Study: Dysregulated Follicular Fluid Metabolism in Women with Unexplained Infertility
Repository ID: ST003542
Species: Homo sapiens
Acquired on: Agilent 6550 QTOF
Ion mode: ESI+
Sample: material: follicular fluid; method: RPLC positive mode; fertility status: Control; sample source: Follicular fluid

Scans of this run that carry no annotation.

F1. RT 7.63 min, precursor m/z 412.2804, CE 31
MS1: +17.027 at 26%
strong (>30%): 412.2793
medium (5-30%): 149.1290 194.1141 195.1181 206.1133
weak (<5%): 100.0733 107.0834 111.1026 121.0988 131.0816 135.1142 159.1127 176.0809 182.1008 185.1294 187.1453 207.1183 213.1591 223.1109 231.1176 269.1502 269.1847 270.1509 279.1307 285.1810 315.2256 366.2728 376.1548

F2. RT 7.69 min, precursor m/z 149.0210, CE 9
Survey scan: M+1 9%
strong (>30%): 149.0204
medium (5-30%): 105.0660 121.0294 134.0941
weak (<5%): 106.0620 107.0831 109.0598 112.9690 120.0811 122.0708 123.0399 130.9750 132.9673 133.0957

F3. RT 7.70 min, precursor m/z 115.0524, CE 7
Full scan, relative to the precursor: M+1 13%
strong (>30%): 115.0517
weak (<5%): 113.9469 113.9581 114.0882 114.1243 115.0945

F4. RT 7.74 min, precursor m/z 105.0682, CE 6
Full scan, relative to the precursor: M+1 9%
strong (>30%): 105.0678
medium (5-30%): 103.0529

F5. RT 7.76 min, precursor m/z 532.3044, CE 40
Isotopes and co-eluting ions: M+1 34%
strong (>30%): 105.0674 118.0851 119.0818 121.0625 123.0780 123.1143 129.0965 142.9394 177.0909 192.0412 213.0812 215.1390 236.9773 256.1851 257.0119 257.1095 275.1541 331.1275
medium (5-30%): 117.9958 178.9890 181.0965 185.1258 190.1599 253.0684 267.0739 271.1277 299.9580 409.2002

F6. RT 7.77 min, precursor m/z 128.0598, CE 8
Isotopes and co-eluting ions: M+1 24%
strong (>30%): 128.0594
weak (<5%): 102.0464 126.0440

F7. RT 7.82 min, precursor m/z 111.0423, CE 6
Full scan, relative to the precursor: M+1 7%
strong (>30%): 111.0423
medium (5-30%): 111.0780
weak (<5%): 110.0570 111.1140

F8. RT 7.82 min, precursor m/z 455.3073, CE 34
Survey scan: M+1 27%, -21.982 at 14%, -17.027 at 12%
strong (>30%): 455.3064
medium (5-30%): 100.0749 121.0988 123.1173 124.1188 133.0522 133.0838 135.0816 138.0592 142.0741 144.1068 149.1328 156.0684 159.0764 171.1103 184.0740 209.1584 210.1816 223.1448 243.1298 254.1887 268.1227 275.1654 303.1693 314.1899 319.1877 337.1374 453.3050

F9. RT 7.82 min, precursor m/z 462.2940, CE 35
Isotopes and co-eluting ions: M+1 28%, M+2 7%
strong (>30%): 119.0836 135.0777
medium (5-30%): 107.0836 120.0868 129.0531 462.2934
weak (<5%): 103.0357 105.0674 108.0872 111.0424 133.0630 136.0805 198.1239 210.1253 244.1314 245.1336 256.1299 270.1454 416.2879

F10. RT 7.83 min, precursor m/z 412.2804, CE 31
strong (>30%): 412.2787
medium (5-30%): 194.1141 206.1160
weak (<5%): 107.0831 109.0629 109.0981 113.0247 121.0967 123.0746 135.1126 147.0777 147.1129 149.1289 157.0651 159.1161 175.1198 180.0974 181.9008 183.1127 199.0527 207.1180 211.1079 255.2064 270.1532 279.1322 334.2024 335.2043 355.2012

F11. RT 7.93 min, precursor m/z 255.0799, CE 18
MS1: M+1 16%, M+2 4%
strong (>30%): 213.0336 255.0800
medium (5-30%): 199.1443 214.0367
weak (<5%): 105.0680 107.0500 109.0998 110.1021 111.1139 112.1179 113.0944 119.0834 121.0990 125.0415 129.0669 133.1002 135.1148 137.0550 137.0909 145.0949 147.1161 148.0441 183.1127 185.1269 197.1287 212.9995 215.0358 239.1760

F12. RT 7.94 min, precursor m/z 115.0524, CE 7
strong (>30%): 115.0529
medium (5-30%): 114.0893
weak (<5%): 113.9627 115.5211

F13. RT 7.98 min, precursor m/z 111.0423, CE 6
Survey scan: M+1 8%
strong (>30%): 111.0421
weak (<5%): 111.0217 111.0784

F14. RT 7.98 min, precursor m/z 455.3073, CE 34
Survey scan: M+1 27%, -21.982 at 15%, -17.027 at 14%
strong (>30%): 109.0637 123.0784 123.1143 455.3040
medium (5-30%): 102.0945 103.0176 105.0316 109.1020 113.1012 124.1163 137.0543 142.1192 144.0946 187.1073 190.8414 191.1397 195.1461 208.9870 216.1181 223.0876 239.1757 259.1021 319.1930 368.2760 391.2333 415.1465 415.2746 437.2897

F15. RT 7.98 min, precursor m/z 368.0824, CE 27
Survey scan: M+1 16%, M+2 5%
strong (>30%): 122.0579 152.0682 184.0396
medium (5-30%): 119.0455 123.0629 133.1001 137.0426 138.0507 144.0977 145.0988 153.0689 185.0484 318.0652 321.0854 335.1006
weak (<5%): 117.0648 121.0975 171.1103 186.0510 284.0395 287.0666 294.0718 313.1104 320.2489 335.0441 350.2018 350.2746 366.0627

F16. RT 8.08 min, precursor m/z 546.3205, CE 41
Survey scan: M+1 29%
strong (>30%): 104.1050 105.0673 111.0407 113.0582 120.0553 124.9353 124.9950 130.0773 141.0872 176.1287 184.0712 229.1186 247.1273 257.1170 267.1579 303.1224
medium (5-30%): 115.0350 119.0446 127.0520 191.1781 215.1008 230.1229 289.1281 289.1525 313.1159 366.2204 373.7837 546.3131

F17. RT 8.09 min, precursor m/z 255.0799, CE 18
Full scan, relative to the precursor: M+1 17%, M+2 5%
strong (>30%): 213.0335 255.0792
medium (5-30%): 214.0353 215.0276
weak (<5%): 105.0673 107.0851 111.9808 113.9878 117.0682 120.0494 124.1165 131.0492 131.0802 138.9606 145.0975 153.0885 159.1108 161.1288 163.1424 171.1105 172.0860 173.0925 173.1266 175.1446 180.9888 184.0319 190.1624 212.2317

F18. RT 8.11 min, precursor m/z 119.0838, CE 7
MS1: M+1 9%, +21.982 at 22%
strong (>30%): 119.0841
medium (5-30%): 103.0535
weak (<5%): 105.0601 117.0651

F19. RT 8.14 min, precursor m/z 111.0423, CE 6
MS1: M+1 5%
strong (>30%): 111.0422
medium (5-30%): 111.0779
weak (<5%): 110.0639

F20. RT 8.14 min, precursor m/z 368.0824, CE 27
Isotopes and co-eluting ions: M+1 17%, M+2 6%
strong (>30%): 122.0580 152.0680 184.0390
medium (5-30%): 105.0675 119.0820 123.0612 137.0423 138.0523 150.0528 153.0707 185.0468 335.1024
weak (<5%): 103.0742 107.0689 113.0571 124.0347 127.1098 136.0696 144.0980 152.0099 165.0156 236.9583 263.0882 300.0727 311.1962 320.0811 334.0364 334.0894

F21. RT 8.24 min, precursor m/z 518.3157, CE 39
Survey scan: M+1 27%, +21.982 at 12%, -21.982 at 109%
strong (>30%): 104.1056 184.0703
medium (5-30%): 105.1094 119.0453 124.9981 146.9794 166.0614 275.1647 311.2533 331.1275
weak (<5%): 111.1134 121.0623 137.0552 137.0999 173.1305 175.0141 201.0815 229.1213 243.1320 271.1263 289.1371 289.1601 303.1566 313.2649 399.1741 400.1778 457.2314 516.2567

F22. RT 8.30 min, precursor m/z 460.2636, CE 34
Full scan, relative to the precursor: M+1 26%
strong (>30%): 119.0832
medium (5-30%): 107.0835 120.0873 133.0604 135.0778 136.0820
weak (<5%): 103.0358 105.0325 111.0420 111.0988 117.0533 127.0863 129.0519 130.0519 133.1001 149.0953 175.1473 199.1035 208.0016 209.0889 263.1390 321.1407 353.1825 458.2991

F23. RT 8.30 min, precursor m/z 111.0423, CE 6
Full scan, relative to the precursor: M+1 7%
strong (>30%): 111.0419
medium (5-30%): 111.0783

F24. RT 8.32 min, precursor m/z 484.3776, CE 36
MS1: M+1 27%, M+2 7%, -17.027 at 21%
strong (>30%): 104.1057 184.0702
medium (5-30%): 102.0896 124.9981 166.0609
weak (<5%): 105.1079 109.0637 109.1000 123.1140 127.0037 128.0660 133.0860 146.9761 163.0129 185.0741 186.1003 227.1961 228.2145 299.2535 300.2578

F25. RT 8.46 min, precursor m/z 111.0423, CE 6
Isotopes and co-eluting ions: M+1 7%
strong (>30%): 111.0420
medium (5-30%): 111.0775
weak (<5%): 110.0586

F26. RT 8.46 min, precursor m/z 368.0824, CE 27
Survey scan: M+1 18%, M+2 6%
strong (>30%): 122.0579 152.0681 184.0387
medium (5-30%): 105.0678 109.0993 123.0639 124.9651 137.0464 138.0562 153.0728 179.1383 185.0467 243.1671
weak (<5%): 103.0353 119.0818 121.0998 133.0998 140.0674 149.0936 150.0063 207.1089 213.0380 221.1362 251.1872 271.2460 320.0805 321.3059 334.0933

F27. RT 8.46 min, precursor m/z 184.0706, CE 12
strong (>30%): 124.9975 127.0227 184.0701
medium (5-30%): 154.0728 155.0815 157.0983 166.0595
weak (<5%): 104.1082 105.0316 105.0674 111.1137 126.0005 138.1206 141.0665 142.1568 142.9967 154.9513 170.0992

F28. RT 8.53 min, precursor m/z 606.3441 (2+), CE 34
strong (>30%): 104.1060 335.1807 359.1770 387.1713 391.2049 419.2020 433.2165
medium (5-30%): 133.0843 144.0903 150.0228 152.0604 155.0687 184.0692 221.1108 222.1367 253.1522 270.0303 295.1629 299.1586 317.1754 319.1888 331.1809 345.1997 359.1961 401.1913 405.2228 423.2326 451.2269

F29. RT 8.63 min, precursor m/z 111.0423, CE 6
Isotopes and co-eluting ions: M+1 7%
strong (>30%): 111.0419
weak (<5%): 111.0801

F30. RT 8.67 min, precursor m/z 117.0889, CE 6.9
strong (>30%): 116.0571 117.0685

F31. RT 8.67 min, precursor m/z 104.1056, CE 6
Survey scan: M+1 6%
strong (>30%): 104.1055
weak (<5%): 104.1486

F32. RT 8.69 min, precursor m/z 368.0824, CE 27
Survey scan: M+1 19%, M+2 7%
strong (>30%): 122.0578 152.0681 184.0394
medium (5-30%): 102.0866 105.0317 113.0684 115.1062 137.0425 138.0516 144.0981 148.1098 150.1359 159.1103 163.1463 180.1716 183.1130 185.0461 186.0320 224.1662 270.0253 316.0815 320.0761 321.1469 321.2851 335.0318 338.0140 351.1633 366.0672

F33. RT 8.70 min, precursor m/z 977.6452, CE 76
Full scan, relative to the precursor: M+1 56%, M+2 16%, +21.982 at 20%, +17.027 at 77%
strong (>30%): 104.1049 184.0699
medium (5-30%): 124.9965 166.0600 184.0399 185.0741
weak (<5%): 102.0901 103.0706 105.0673 123.1247 124.1090 159.0808 221.1257 232.1720 313.2692 387.0563 486.4920 570.6739 738.1683 974.6713 975.5848

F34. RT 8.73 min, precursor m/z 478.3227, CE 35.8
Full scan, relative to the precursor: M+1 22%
strong (>30%): 124.9973 163.0137 419.2455
medium (5-30%): 101.0200 108.0965 109.0993 120.9665 121.0971 125.0919 126.0011 133.0995 136.9925 155.0077 163.0663 166.0658 181.0080 181.0220 184.0707 194.9965 240.0923 283.2633 306.2627 337.2652 478.3221
weak (<5%): 104.1052 227.1739 257.1848 420.2498

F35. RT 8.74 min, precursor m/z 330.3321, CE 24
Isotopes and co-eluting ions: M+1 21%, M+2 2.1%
strong (>30%): 330.3315
medium (5-30%): 102.0897 106.0838 312.3239
weak (<5%): 109.0600 109.0998 111.1134 123.0787 124.9954 135.0774 139.1085 141.0402 145.9896 147.0688 161.1286 162.1321 220.2074 233.1441 241.0971 244.2599 259.1657 268.2938 286.3043 302.1331 311.3012 313.2079 313.3251 314.1554

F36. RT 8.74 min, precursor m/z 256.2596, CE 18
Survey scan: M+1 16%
strong (>30%): 256.2596
medium (5-30%): 100.0655 101.0713 102.0901 104.1050 124.9983 144.1347 147.1078 158.1499 161.1291 213.0352 214.0359
weak (<5%): 107.0831 111.0767 116.0982 159.1109 162.9440 166.0599 173.1253 186.1955 196.0824 199.1429 237.1084

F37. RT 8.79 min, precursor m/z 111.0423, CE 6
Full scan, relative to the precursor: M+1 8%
strong (>30%): 111.0421
weak (<5%): 111.0748

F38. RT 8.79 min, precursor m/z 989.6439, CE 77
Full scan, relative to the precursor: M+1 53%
strong (>30%): 104.1055 184.0696
medium (5-30%): 124.9985 136.0500 146.9802 166.0595 185.0690 301.1954 478.3837
weak (<5%): 325.9014 547.3315

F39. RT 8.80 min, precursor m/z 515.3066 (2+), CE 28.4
strong (>30%): 104.1054
medium (5-30%): 162.9483 184.0694 240.0957 313.2704 357.6475 431.1799 478.3235
weak (<5%): 105.1066 124.9984 133.0838 203.0413 236.9816 242.9078 260.9206 286.9346 295.1861 316.9460 329.6354 359.1758 376.0185 419.1782 420.2480 462.2770 478.2566 485.7690 513.3541 614.2427

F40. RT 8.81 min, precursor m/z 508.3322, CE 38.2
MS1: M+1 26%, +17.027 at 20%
strong (>30%): 104.1055 184.0710
medium (5-30%): 105.1069 119.0818 124.9988 166.0170 166.0604 166.9719 170.0849 181.0233 185.0725 196.0523 221.0017 226.2470 478.3224
weak (<5%): 112.0478 129.0512 136.9197 149.1282 177.9756 203.0010 227.1949 295.1885 313.2699 320.1553 385.2003 391.2675 443.1941

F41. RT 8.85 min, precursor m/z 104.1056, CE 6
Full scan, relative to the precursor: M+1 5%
strong (>30%): 104.1054
medium (5-30%): 104.1447
weak (<5%): 104.4150

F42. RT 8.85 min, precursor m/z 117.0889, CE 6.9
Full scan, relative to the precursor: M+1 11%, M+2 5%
strong (>30%): 116.0594 117.0546
medium (5-30%): 116.0796

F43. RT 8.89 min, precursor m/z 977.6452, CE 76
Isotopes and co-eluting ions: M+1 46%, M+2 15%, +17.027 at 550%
strong (>30%): 104.1054 184.0703
medium (5-30%): 105.1068 124.9968 166.0615
weak (<5%): 105.0887 133.0797 135.1123 159.1139 181.0268 185.0724 254.1665 313.2696 480.3357 521.2434

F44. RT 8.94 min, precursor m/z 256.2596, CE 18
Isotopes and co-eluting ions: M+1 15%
strong (>30%): 256.2587
medium (5-30%): 102.0898 104.1050 124.9990 213.0314
weak (<5%): 107.0795 109.0889 111.9831 116.1058 121.0979 130.1233 141.1741 144.1398 155.9805 159.1103 168.1710 173.1282 196.9274 197.0687 200.1883 211.1472 214.0417 225.9891 239.2524

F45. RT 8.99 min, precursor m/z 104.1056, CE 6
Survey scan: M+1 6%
strong (>30%): 104.1051
weak (<5%): 103.0740

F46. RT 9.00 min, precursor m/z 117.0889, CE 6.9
strong (>30%): 115.0425

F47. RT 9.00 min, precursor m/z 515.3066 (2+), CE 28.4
strong (>30%): 104.1051
medium (5-30%): 162.9442 184.0707 240.0954 313.2685 478.3225
weak (<5%): 105.1082 134.0861 136.9250 148.5257 164.6049 186.0716 203.0398 211.1019 236.9778 267.1541 316.9475 329.6403 345.1393 357.1732 360.9680 399.1740 419.1800 431.1789 431.2158 475.2003 478.2546 479.3219

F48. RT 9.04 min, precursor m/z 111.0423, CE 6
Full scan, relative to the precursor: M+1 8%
strong (>30%): 111.0419
medium (5-30%): 110.0663
weak (<5%): 111.0831 111.1428

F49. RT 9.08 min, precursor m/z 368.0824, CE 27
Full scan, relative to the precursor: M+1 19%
strong (>30%): 122.0576 152.0674 184.0397
medium (5-30%): 109.0973 112.0735 137.0455 138.0517 139.0580 153.0743 185.0500 293.0629 294.0808 309.1370 368.0824
weak (<5%): 136.1181 147.1130 154.0257 234.1885 239.1379 311.1527 318.0587 319.0650 320.0753 331.2990 333.0862 334.0937 335.1006 348.0698

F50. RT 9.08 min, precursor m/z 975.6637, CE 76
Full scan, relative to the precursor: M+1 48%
strong (>30%): 104.1059
medium (5-30%): 103.0775 168.1485 184.0686 320.1179 330.2223 336.1143 373.1576
weak (<5%): 109.0971 228.0986 244.1238 313.2634 972.5883 972.6284

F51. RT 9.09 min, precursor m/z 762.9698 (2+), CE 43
strong (>30%): 104.1057
medium (5-30%): 105.1071 109.0634 111.0404 115.0645 125.0563 133.0840 184.0704 199.1569 202.0986 214.0927 221.9986 240.0923 241.2665 302.0675 323.1733 323.2345 364.0560 399.2428 465.2343 478.3151 479.2537 504.2682 759.5447
weak (<5%): 166.0595 299.1571 346.9600 653.3544
